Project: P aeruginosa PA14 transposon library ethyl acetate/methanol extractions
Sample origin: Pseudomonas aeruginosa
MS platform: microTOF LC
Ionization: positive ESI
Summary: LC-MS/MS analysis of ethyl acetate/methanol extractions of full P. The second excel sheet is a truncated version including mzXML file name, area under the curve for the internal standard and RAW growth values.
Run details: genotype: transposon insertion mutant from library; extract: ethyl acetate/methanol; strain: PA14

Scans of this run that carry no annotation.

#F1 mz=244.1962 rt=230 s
92.061 5 / 147.069 6 / 158.067 8 / 159.072 100 / 160.077 32 / 161.077 4 / 168.084 10 / 172.081 50 / 173.089 10 / 175.067 6 / 184.081 81 / 185.086 36 / 186.090 13 / 187.099 3 / 198.097 4 / 242.158 43

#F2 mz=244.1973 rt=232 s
130.069 5 / 159.073 100 / 160.076 18 / 172.079 35 / 173.085 12

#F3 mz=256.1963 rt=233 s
146.065 31 / 159.070 33 / 160.083 13 / 168.092 38 / 172.078 31 / 174.057 16 / 175.066 100 / 176.085 24 / 184.086 16 / 185.087 17 / 186.067 56 / 188.074 20 / 198.093 22 / 200.080 19 / 202.102 23 / 213.113 12 / 221.049 13 / 223.081 16

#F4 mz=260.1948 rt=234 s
146.065 19 / 147.073 19 / 148.079 3 / 158.068 6 / 159.073 25 / 160.076 5 / 162.060 16 / 172.079 12 / 175.068 100 / 176.072 15 / 186.096 15 / 188.076 24 / 189.081 7

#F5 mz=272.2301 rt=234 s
158.068 11 / 159.073 95 / 160.078 18 / 168.088 7 / 169.085 5 / 172.082 70 / 173.084 12 / 175.071 19 / 183.073 10 / 184.080 61 / 185.086 73 / 186.093 23 / 187.098 8 / 189.080 6 / 198.100 7 / 199.100 4 / 201.188 6 / 270.190 100

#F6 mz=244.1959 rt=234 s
130.070 7 / 131.057 8 / 145.065 7 / 146.065 4 / 159.073 100 / 160.080 18 / 172.079 28 / 173.085 22 / 174.095 5 / 175.069 6 / 184.074 5 / 185.090 10 / 186.061 24 / 199.096 6 / 201.080 13 / 242.154 12

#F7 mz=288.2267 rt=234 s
144.051 9 / 145.057 12 / 146.060 15 / 147.070 15 / 158.060 10 / 159.071 38 / 162.055 19 / 172.078 18 / 174.062 14 / 175.066 45 / 176.069 26 / 184.078 8 / 185.084 10 / 188.072 22 / 189.082 15 / 198.096 34 / 214.129 10 / 286.185 100

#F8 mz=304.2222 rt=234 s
105.037 5 / 156.084 9 / 158.064 15 / 159.069 45 / 160.081 8 / 162.060 12 / 170.115 6 / 172.082 11 / 174.061 9 / 175.067 5 / 184.083 10 / 185.081 9 / 198.096 15 / 253.165 6 / 284.204 7 / 286.188 100 / 287.186 15 / 302.217 6

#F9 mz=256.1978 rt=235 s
108.880 29 / 128.054 20 / 146.063 68 / 157.049 16 / 158.057 23 / 159.073 91 / 162.065 23 / 174.052 23 / 175.067 100 / 183.038 17 / 184.087 39 / 186.059 70 / 188.072 99 / 200.081 26 / 202.086 32 / 210.090 17 / 212.109 16 / 221.058 18

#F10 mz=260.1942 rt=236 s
130.069 7 / 146.065 19 / 147.072 23 / 158.067 21 / 159.073 100 / 160.076 17 / 161.055 3 / 162.059 30 / 172.080 30 / 173.087 11 / 175.068 86 / 176.072 18 / 186.095 44 / 187.098 5 / 188.076 26 / 189.080 4 / 200.111 6 / 242.160 4

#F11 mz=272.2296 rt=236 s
132.081 6 / 146.061 4 / 159.074 83 / 160.076 8 / 168.091 7 / 169.088 5 / 170.063 4 / 172.081 51 / 173.084 11 / 175.070 7 / 184.080 69 / 185.088 33 / 186.094 16 / 187.099 5 / 198.094 11 / 199.101 4 / 200.105 4 / 270.190 100

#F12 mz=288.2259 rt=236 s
144.047 13 / 147.069 12 / 151.077 9 / 156.084 13 / 159.071 92 / 160.067 11 / 162.058 22 / 172.079 22 / 174.056 18 / 175.068 66 / 176.070 20 / 184.078 60 / 186.092 34 / 188.079 16 / 189.087 13 / 198.093 19 / 226.127 10 / 286.185 100

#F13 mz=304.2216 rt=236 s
146.070 5 / 147.073 7 / 159.077 12 / 162.063 8 / 174.064 12 / 175.069 22 / 176.075 14 / 184.135 7 / 186.058 15 / 187.061 6 / 209.113 6 / 242.092 6 / 256.170 5 / 256.901 4 / 286.188 100 / 287.193 33 / 293.161 5 / 302.178 9

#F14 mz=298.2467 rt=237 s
131.065 15 / 145.050 11 / 146.066 15 / 159.076 78 / 160.075 16 / 162.065 14 / 172.082 100 / 173.088 48 / 176.065 9 / 183.073 22 / 184.087 16 / 185.084 13 / 257.259 11 / 296.206 25

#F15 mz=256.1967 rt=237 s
105.038 14 / 121.069 14 / 144.047 25 / 146.069 37 / 147.075 45 / 159.071 100 / 162.067 35 / 172.080 23 / 174.062 24 / 175.066 73 / 175.807 15 / 176.070 24 / 184.079 47 / 185.096 23 / 186.065 62 / 188.073 36 / 200.069 17 / 214.096 13

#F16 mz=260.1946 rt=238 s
130.072 8 / 146.064 20 / 147.073 24 / 158.066 23 / 159.073 97 / 160.076 14 / 162.060 35 / 163.063 5 / 172.081 37 / 173.086 10 / 175.069 100 / 176.073 22 / 186.096 47 / 187.098 7 / 188.077 31 / 189.081 8 / 200.110 5 / 214.126 5

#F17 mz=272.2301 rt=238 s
146.068 4 / 147.077 4 / 159.073 77 / 160.082 16 / 168.088 10 / 170.068 3 / 172.082 57 / 173.087 21 / 175.066 7 / 183.072 4 / 184.082 75 / 185.089 40 / 186.093 14 / 198.100 6 / 270.191 100

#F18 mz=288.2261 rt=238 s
147.073 11 / 154.077 7 / 158.067 30 / 159.072 68 / 162.064 20 / 172.081 29 / 175.068 72 / 176.071 12 / 183.072 15 / 184.084 13 / 186.071 11 / 188.077 16 / 190.090 7 / 198.098 27 / 199.091 9 / 240.144 12 / 270.191 11 / 286.190 100

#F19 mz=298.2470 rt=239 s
159.072 76 / 161.077 16 / 170.107 13 / 172.080 100 / 174.096 14 / 176.086 13 / 183.073 12 / 186.094 30 / 188.074 16 / 197.105 13 / 198.100 35 / 199.106 13 / 209.086 13 / 211.109 25 / 212.105 21 / 213.049 20 / 228.152 15 / 296.210 31

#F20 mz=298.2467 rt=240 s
109.107 13 / 159.073 100 / 160.076 9 / 161.118 9 / 162.049 11 / 171.081 10 / 172.079 76 / 177.043 9 / 186.095 14 / 188.074 9 / 198.118 9 / 210.091 21 / 211.100 9 / 212.110 11 / 224.112 12 / 268.169 9 / 296.202 12

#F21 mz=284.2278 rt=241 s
146.064 23 / 158.064 19 / 159.068 47 / 162.066 31 / 167.078 19 / 172.083 93 / 174.059 49 / 175.066 35 / 183.072 19 / 184.077 99 / 186.066 100 / 188.078 47 / 198.096 92 / 199.106 26 / 201.082 43 / 202.089 19 / 212.118 32 / 242.202 20

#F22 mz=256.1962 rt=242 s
105.038 16 / 146.060 45 / 159.074 53 / 160.083 20 / 167.078 16 / 168.084 15 / 170.065 17 / 172.084 60 / 173.092 14 / 174.063 14 / 175.068 71 / 176.069 24 / 184.081 23 / 185.087 35 / 186.063 100 / 187.059 21 / 200.081 27 / 214.088 17

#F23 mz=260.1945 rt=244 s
146.066 21 / 147.073 20 / 175.068 100 / 176.073 17 / 186.061 5 / 188.076 24 / 189.083 6 / 258.186 4

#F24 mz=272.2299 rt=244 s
130.071 4 / 145.059 4 / 159.074 90 / 160.077 19 / 168.084 10 / 169.086 5 / 172.081 50 / 173.086 14 / 175.067 11 / 176.077 4 / 182.100 3 / 184.081 60 / 185.087 50 / 186.091 18 / 188.071 5 / 198.095 9 / 214.127 5 / 270.191 100

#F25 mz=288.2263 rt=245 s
130.068 9 / 146.063 15 / 159.072 52 / 160.078 13 / 162.062 12 / 172.079 41 / 173.085 10 / 174.060 14 / 175.067 91 / 176.072 12 / 183.073 18 / 184.080 37 / 186.072 10 / 187.060 16 / 188.076 24 / 198.096 51 / 212.113 17 / 286.188 100

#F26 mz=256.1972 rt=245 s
105.064 7 / 146.069 19 / 147.073 22 / 158.064 13 / 159.074 29 / 162.057 9 / 172.079 22 / 174.062 11 / 175.067 95 / 176.069 11 / 184.078 27 / 185.084 19 / 186.062 100 / 188.076 31 / 198.096 7 / 199.096 10 / 200.107 8 / 213.123 8

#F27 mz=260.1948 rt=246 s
146.064 19 / 147.072 21 / 174.061 3 / 175.068 100 / 176.071 18 / 188.075 31 / 189.082 7

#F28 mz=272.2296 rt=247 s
130.071 4 / 131.079 4 / 146.066 5 / 158.065 3 / 159.073 73 / 160.075 19 / 168.085 5 / 172.080 51 / 173.086 13 / 175.069 4 / 184.080 64 / 185.085 36 / 186.092 27 / 188.074 5 / 198.096 7 / 199.104 6 / 212.109 5 / 270.191 100

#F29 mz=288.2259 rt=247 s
146.064 12 / 159.071 59 / 162.058 25 / 172.081 26 / 173.083 14 / 174.064 12 / 175.067 100 / 176.071 23 / 184.078 28 / 185.088 21 / 186.066 35 / 188.077 26 / 189.077 12 / 198.095 32 / 201.082 11 / 202.094 18 / 270.190 14 / 286.187 95

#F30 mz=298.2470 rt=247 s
130.074 19 / 131.072 6 / 145.058 7 / 159.073 62 / 160.079 10 / 172.081 100 / 173.091 21 / 183.073 8 / 184.074 21 / 186.093 23 / 198.090 8 / 207.099 7 / 210.100 7 / 224.111 16 / 240.251 9 / 269.056 7 / 296.205 25

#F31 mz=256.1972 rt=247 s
104.047 4 / 146.064 18 / 147.075 21 / 158.058 5 / 159.073 54 / 172.082 22 / 173.088 7 / 174.062 13 / 175.069 69 / 176.077 5 / 184.082 36 / 185.088 31 / 186.059 100 / 187.065 8 / 188.074 20 / 189.081 15 / 200.080 9 / 202.101 12

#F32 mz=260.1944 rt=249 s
133.057 5 / 146.064 15 / 147.073 21 / 159.072 4 / 175.069 100 / 176.072 17 / 186.060 7 / 188.076 24 / 189.081 6 / 258.185 8

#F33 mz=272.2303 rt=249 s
146.064 4 / 158.068 6 / 159.073 87 / 160.076 23 / 168.086 5 / 172.081 64 / 173.086 12 / 174.091 4 / 175.068 10 / 184.081 76 / 185.087 38 / 186.093 25 / 198.094 11 / 199.097 4 / 270.192 100

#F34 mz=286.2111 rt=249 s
146.060 20 / 147.074 17 / 158.065 36 / 159.072 100 / 162.062 28 / 172.081 34 / 174.061 21 / 175.067 86 / 176.075 32 / 183.073 28 / 184.081 62 / 188.074 57 / 198.096 77 / 199.099 28 / 200.082 22 / 210.095 14 / 240.144 19 / 284.212 21

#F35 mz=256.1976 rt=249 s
120.040 8 / 144.085 17 / 145.051 8 / 145.927 8 / 146.063 13 / 156.100 7 / 159.073 69 / 160.075 14 / 168.084 14 / 172.080 60 / 175.068 61 / 176.078 8 / 184.079 71 / 185.092 50 / 186.060 100 / 188.079 10 / 198.100 11 / 240.133 8

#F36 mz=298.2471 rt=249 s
85.068 11 / 141.033 7 / 144.070 7 / 158.066 16 / 159.071 100 / 160.080 18 / 162.065 6 / 172.080 34 / 173.087 25 / 177.079 7 / 180.084 7 / 184.075 8 / 195.079 9 / 199.102 8 / 211.109 7 / 228.137 6 / 229.053 6 / 296.205 33

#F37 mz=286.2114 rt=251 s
130.070 24 / 146.064 49 / 147.071 23 / 158.065 39 / 159.074 100 / 160.079 24 / 162.059 34 / 172.079 34 / 173.085 17 / 175.068 74 / 176.071 18 / 183.071 44 / 184.078 60 / 186.066 76 / 188.075 60 / 198.095 67 / 212.110 25 / 284.196 22

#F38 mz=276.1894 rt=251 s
146.063 7 / 147.072 15 / 159.074 11 / 160.078 4 / 172.077 4 / 173.085 4 / 174.065 6 / 175.068 97 / 176.069 22 / 186.092 4 / 188.075 25 / 189.081 7 / 202.091 14 / 203.091 4 / 216.105 3 / 230.116 8 / 273.209 14 / 274.188 100

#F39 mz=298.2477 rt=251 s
120.068 7 / 145.058 12 / 158.066 7 / 159.071 69 / 160.079 8 / 161.069 7 / 162.057 9 / 170.099 11 / 172.083 100 / 173.088 17 / 184.086 15 / 185.084 13 / 188.083 9 / 198.095 8 / 200.077 7 / 211.099 11 / 226.126 8 / 296.204 26

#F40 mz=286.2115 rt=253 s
146.065 17 / 147.072 19 / 158.066 17 / 159.072 89 / 162.060 35 / 172.082 49 / 175.068 100 / 183.072 27 / 184.080 65 / 185.087 30 / 186.067 52 / 188.076 64 / 198.095 83 / 199.101 25 / 200.077 24 / 212.112 21 / 240.143 17 / 284.209 27

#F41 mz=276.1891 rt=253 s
146.064 10 / 147.070 9 / 159.072 14 / 160.075 4 / 161.075 5 / 162.061 4 / 172.083 9 / 174.062 4 / 175.068 69 / 176.072 7 / 186.097 5 / 188.079 13 / 189.078 4 / 202.092 4 / 230.119 3 / 273.211 16 / 274.186 100

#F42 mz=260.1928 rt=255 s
130.067 5 / 142.072 4 / 146.063 31 / 147.072 20 / 159.073 4 / 174.059 8 / 175.067 100 / 176.071 20 / 177.070 5 / 186.061 85 / 187.061 18 / 188.076 25 / 189.076 6 / 190.090 3 / 200.075 10 / 201.080 9 / 202.089 6 / 258.152 47

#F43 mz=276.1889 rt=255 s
145.058 4 / 146.064 13 / 147.070 6 / 158.064 6 / 159.076 17 / 160.074 10 / 161.080 5 / 162.063 7 / 172.080 8 / 173.090 3 / 175.068 47 / 176.074 6 / 186.094 7 / 188.080 8 / 202.090 5 / 273.208 28 / 274.187 100

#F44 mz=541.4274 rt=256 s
202.048 3 / 270.190 100 / 271.193 24 / 272.205 72 / 273.212 15

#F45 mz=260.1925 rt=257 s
95.057 3 / 130.067 3 / 146.064 29 / 147.071 30 / 148.075 5 / 159.069 4 / 174.064 4 / 175.068 100 / 176.068 28 / 186.060 51 / 187.066 8 / 188.076 41 / 189.083 23 / 201.082 8 / 258.155 33

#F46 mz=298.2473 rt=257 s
146.071 11 / 154.068 10 / 159.073 70 / 160.075 28 / 172.083 100 / 173.087 42 / 175.072 9 / 184.077 12 / 185.084 8 / 186.095 8 / 188.078 8 / 197.087 11 / 198.101 17 / 200.105 15 / 210.097 18 / 216.176 11 / 227.867 9 / 296.202 44

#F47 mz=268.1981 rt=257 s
158.063 4 / 159.073 29 / 168.085 12 / 172.081 21 / 173.088 3 / 183.071 4 / 184.081 100 / 185.089 54 / 186.094 11 / 198.094 7

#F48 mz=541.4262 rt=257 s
158.964 4 / 176.069 4 / 221.125 3 / 270.190 100 / 271.194 27 / 272.206 95 / 273.211 25 / 274.214 4 / 291.036 3 / 349.076 3

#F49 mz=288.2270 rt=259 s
130.068 8 / 146.065 11 / 147.075 12 / 158.068 16 / 159.072 100 / 160.076 21 / 162.060 22 / 172.082 30 / 175.067 76 / 176.072 16 / 183.070 12 / 184.080 23 / 185.085 9 / 186.081 13 / 188.072 20 / 198.096 29 / 200.105 9 / 286.187 68

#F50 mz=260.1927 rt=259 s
118.077 4 / 130.070 3 / 133.056 3 / 144.089 4 / 146.062 17 / 147.074 13 / 174.055 4 / 175.065 100 / 176.070 8 / 186.057 25 / 187.063 8 / 188.076 12 / 189.086 6 / 214.092 3 / 258.155 28

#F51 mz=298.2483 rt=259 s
159.072 77 / 160.074 17 / 170.048 7 / 172.081 100 / 173.091 31 / 184.081 21 / 185.089 10 / 186.084 12 / 188.082 6 / 197.087 7 / 198.099 11 / 199.096 7 / 200.108 8 / 211.105 12 / 212.110 13 / 224.101 6 / 254.810 6 / 296.208 17

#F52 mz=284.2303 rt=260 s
146.065 15 / 158.067 18 / 159.071 84 / 160.077 25 / 172.081 37 / 174.058 29 / 175.068 57 / 176.075 13 / 183.072 37 / 184.079 71 / 185.083 31 / 186.061 100 / 188.074 17 / 198.094 67 / 199.100 14 / 212.111 21 / 226.124 13 / 240.145 24

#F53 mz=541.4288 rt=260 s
185.084 3 / 270.190 100 / 271.198 14 / 272.207 73 / 273.207 11

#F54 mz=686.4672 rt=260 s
270.018 3 / 270.191 100 / 271.192 20 / 272.205 96 / 273.203 10 / 274.187 8 / 298.158 7 / 347.185 5 / 388.967 6 / 502.133 6 / 507.776 4 / 540.134 4

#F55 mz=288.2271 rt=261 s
144.049 8 / 146.062 8 / 158.066 18 / 159.073 66 / 160.078 16 / 162.060 20 / 172.080 29 / 173.083 8 / 175.068 47 / 176.074 13 / 183.074 14 / 184.081 37 / 185.085 11 / 186.089 27 / 188.077 11 / 198.097 46 / 199.098 14 / 286.186 100

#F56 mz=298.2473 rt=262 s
145.049 7 / 154.068 7 / 159.073 100 / 160.082 13 / 162.057 6 / 172.079 95 / 173.086 25 / 175.089 6 / 183.071 8 / 184.079 20 / 186.101 15 / 197.085 9 / 198.096 10 / 202.085 8 / 210.098 27 / 212.113 8 / 229.149 7 / 296.203 28

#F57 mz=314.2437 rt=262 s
146.062 50 / 159.071 100 / 160.072 20 / 162.065 34 / 172.079 34 / 174.018 22 / 175.074 54 / 176.069 29 / 177.077 23 / 184.074 56 / 187.096 21 / 188.074 51 / 197.087 19 / 200.078 20 / 210.108 21 / 211.146 34 / 241.092 19 / 312.244 27

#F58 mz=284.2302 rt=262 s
146.064 25 / 158.064 39 / 159.073 58 / 162.060 24 / 172.082 48 / 174.060 19 / 175.068 31 / 176.074 16 / 183.072 32 / 184.080 100 / 185.085 21 / 186.065 50 / 188.075 23 / 198.095 92 / 199.100 13 / 212.113 19 / 240.142 18 / 268.174 14

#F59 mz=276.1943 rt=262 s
130.067 3 / 146.064 5 / 147.074 7 / 159.071 5 / 175.067 34 / 176.071 8 / 188.075 15 / 189.082 4 / 273.209 19 / 274.187 100

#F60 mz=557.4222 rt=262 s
123.140 5 / 162.065 7 / 169.044 4 / 184.092 4 / 198.091 5 / 201.089 4 / 228.137 6 / 270.191 65 / 271.189 18 / 272.093 6 / 272.206 87 / 273.206 23 / 286.185 100 / 287.189 12 / 288.201 38 / 289.204 5 / 294.702 8 / 298.223 9

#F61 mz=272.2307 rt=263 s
130.072 3 / 158.065 5 / 159.074 100 / 160.077 19 / 168.087 13 / 172.081 66 / 173.086 8 / 175.068 13 / 184.081 84 / 185.087 58 / 186.091 18 / 187.100 3 / 188.076 4 / 198.096 7 / 270.191 93

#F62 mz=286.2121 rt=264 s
147.072 9 / 158.065 19 / 159.073 100 / 160.076 20 / 162.062 25 / 172.081 46 / 174.060 11 / 175.069 48 / 176.073 10 / 183.074 25 / 184.080 54 / 185.088 27 / 188.078 14 / 198.096 67 / 199.101 10 / 226.127 12 / 240.142 11 / 284.203 10

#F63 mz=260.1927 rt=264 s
115.058 4 / 118.072 9 / 146.066 43 / 147.072 19 / 148.091 5 / 160.059 4 / 161.053 5 / 175.067 100 / 176.068 27 / 186.058 46 / 187.066 3 / 188.071 13 / 189.084 16 / 200.105 7 / 201.080 13 / 202.081 6 / 258.156 15

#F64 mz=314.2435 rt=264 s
95.088 18 / 130.075 16 / 146.066 16 / 159.074 100 / 160.076 27 / 162.066 31 / 171.064 19 / 172.080 70 / 172.945 19 / 174.068 22 / 175.069 46 / 176.071 48 / 184.079 31 / 185.081 48 / 188.076 38 / 209.092 27 / 210.091 23 / 218.112 19

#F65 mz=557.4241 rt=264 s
159.073 4 / 175.064 4 / 186.095 5 / 270.192 65 / 271.194 9 / 272.206 64 / 273.207 9 / 284.203 7 / 286.185 100 / 287.189 5 / 288.199 29 / 289.205 6 / 291.167 7 / 299.956 5 / 328.120 3 / 386.822 5

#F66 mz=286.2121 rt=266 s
146.066 22 / 159.073 100 / 160.076 21 / 162.060 17 / 172.081 48 / 174.065 10 / 175.070 65 / 176.071 13 / 183.072 16 / 184.079 35 / 185.088 16 / 186.068 35 / 188.075 34 / 198.098 59 / 199.102 14 / 200.106 14 / 212.109 11 / 284.208 71

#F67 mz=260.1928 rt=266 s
119.085 6 / 146.064 39 / 147.073 34 / 160.083 8 / 175.071 100 / 176.070 32 / 184.074 6 / 186.057 20 / 187.065 12 / 188.069 26 / 189.081 11 / 203.792 7 / 258.154 43

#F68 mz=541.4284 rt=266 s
270.192 100 / 271.195 27 / 272.207 50 / 273.211 10

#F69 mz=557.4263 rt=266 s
146.073 5 / 159.077 7 / 168.084 5 / 186.098 5 / 270.192 100 / 271.195 24 / 272.205 76 / 272.938 5 / 273.210 30 / 284.207 21 / 286.188 28 / 287.188 5 / 288.200 50 / 289.209 7 / 290.210 6 / 298.213 6 / 385.231 5 / 401.168 7

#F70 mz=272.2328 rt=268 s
158.065 3 / 159.074 100 / 160.077 15 / 168.086 5 / 172.082 59 / 173.086 13 / 184.081 47 / 185.087 23 / 186.094 11 / 270.192 37

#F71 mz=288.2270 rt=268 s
146.064 14 / 147.072 27 / 158.065 7 / 159.073 90 / 160.077 14 / 162.059 25 / 172.081 32 / 173.091 9 / 174.061 7 / 175.068 100 / 176.073 10 / 186.066 46 / 188.075 44 / 189.082 8 / 198.098 14 / 202.089 8 / 214.128 9 / 286.189 96

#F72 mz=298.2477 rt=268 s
145.057 10 / 146.065 6 / 159.073 100 / 160.079 18 / 162.057 5 / 172.081 92 / 173.087 29 / 183.075 5 / 184.080 11 / 185.085 7 / 186.100 5 / 187.102 4 / 195.863 4 / 198.098 8 / 200.114 5 / 210.093 11 / 212.113 9 / 296.206 17

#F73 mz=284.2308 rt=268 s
144.047 16 / 146.067 23 / 147.071 25 / 156.079 16 / 158.063 14 / 159.075 79 / 160.077 32 / 172.081 28 / 174.058 22 / 175.067 66 / 184.081 50 / 185.089 27 / 186.062 100 / 187.058 17 / 188.076 28 / 199.100 12 / 200.082 20 / 202.094 14

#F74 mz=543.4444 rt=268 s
270.191 19 / 271.192 7 / 272.206 100 / 273.209 19
